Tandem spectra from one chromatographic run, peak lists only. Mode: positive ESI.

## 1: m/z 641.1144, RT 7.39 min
244.1638 8
267.1767 9
309.2745 9
310.2777 7
380.2490 8
438.2871 9
505.3377 7
637.5368 100
638.5421 87
639.5430 24

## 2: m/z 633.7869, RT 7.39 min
108.0822 100
117.0874 90
137.1021 55
166.1253 34
175.1328 61
195.1475 34
195.8013 50
233.1734 51
283.2617 42
447.2936 45

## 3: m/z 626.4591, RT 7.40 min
99.0762 15
108.0824 20
115.0724 10
117.0874 33
137.1041 16
166.1246 10
175.1311 32
233.1727 20
623.0327 100
624.0363 22

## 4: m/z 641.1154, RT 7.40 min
117.0886 11
175.1289 8
244.1631 9
247.8330 13
309.2787 8
447.2918 8
467.3124 12
637.5359 100
638.5407 73
639.5481 20

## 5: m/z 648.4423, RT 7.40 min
117.0844 4
137.1052 3
166.1275 3
175.1333 5
337.1052 100
338.1082 12
505.3380 3
648.4396 84

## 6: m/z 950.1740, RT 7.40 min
117.0867 62
244.1659 62
273.1880 100
302.2081 80
331.2318 75
621.4181 70
679.4600 74
737.5040 85
795.5420 60
853.5828 57

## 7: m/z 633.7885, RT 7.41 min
99.0773 47
108.0823 89
117.0877 100
137.1037 69
166.1266 69
175.1299 86
186.1250 46
195.8044 47
215.1510 68
233.1756 52

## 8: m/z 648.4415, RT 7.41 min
117.0878 8
175.1293 6
233.1779 4
337.1035 100
338.1092 9
648.4410 66

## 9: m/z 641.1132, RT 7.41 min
215.1456 9
247.8288 24
273.1847 14
389.2495 9
409.2701 10
438.2876 18
467.3145 10
637.5369 100
638.5399 85
639.5441 24

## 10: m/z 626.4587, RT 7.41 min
87.0396 15
108.0817 29
115.0737 10
117.0883 46
137.1032 21
166.1254 18
175.1307 39
233.1740 24
623.0306 100
624.0345 24

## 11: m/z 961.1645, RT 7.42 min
331.2009 1
505.3367 1
563.3762 1
621.4194 1
853.5887 1
912.6260 1
958.1899 6
958.6891 5
959.1901 3
961.1657 100

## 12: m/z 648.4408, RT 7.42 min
108.0826 3
117.0875 5
157.1224 3
175.1322 3
337.1052 88
338.1096 11
447.2936 3
648.4400 100

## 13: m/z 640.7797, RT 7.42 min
247.8302 18
267.1762 15
273.1840 10
389.2516 10
409.2646 12
438.2846 13
467.3099 14
505.3374 13
637.5386 100
638.5420 47

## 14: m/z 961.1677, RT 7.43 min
371.2380 1
621.4193 1
737.4921 1
795.5502 1
853.5883 1
911.6282 1
958.1845 4
958.6782 3
959.1882 3
961.1655 100

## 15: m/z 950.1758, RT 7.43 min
117.0877 56
215.1431 66
273.1878 100
447.2922 63
505.3375 54
563.3782 55
621.4171 61
679.4604 68
737.5063 63
795.5450 82

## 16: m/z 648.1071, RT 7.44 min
117.0885 3
175.1331 2
186.1250 2
213.1180 3
233.1754 2
305.8668 2
337.1053 51
338.1072 6
621.4122 2
648.1069 100

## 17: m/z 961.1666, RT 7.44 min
447.2981 1
505.3284 1
679.4659 1
795.5372 1
853.5782 1
911.6323 1
958.1790 3
958.6949 3
959.1903 2
961.1659 100

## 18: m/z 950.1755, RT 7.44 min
175.1306 100
244.1669 71
273.1848 87
505.3328 76
563.3763 70
621.4206 85
679.4539 82
737.4988 93
795.5411 80
853.5840 82

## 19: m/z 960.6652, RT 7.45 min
157.1217 1
349.1989 1
487.3250 1
621.4019 1
737.4985 1
853.5918 1
854.5850 1
958.1937 2
958.6843 6
960.6630 100

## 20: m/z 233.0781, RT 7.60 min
105.0297 21
162.9736 5
163.0266 9
164.9818 7
178.9960 7
190.8725 6
209.0596 11
215.0185 7
220.0291 5
233.0787 100

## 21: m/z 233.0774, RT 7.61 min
105.0320 16
113.9595 6
168.9234 4
185.9546 3
192.9800 5
207.9487 4
209.0651 5
215.0238 10
218.0693 4
233.0789 100

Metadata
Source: Homo sapiens
MS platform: maXis
Sample: material: skin; clinical group: healthy
Data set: DrugMetabolism
Tags: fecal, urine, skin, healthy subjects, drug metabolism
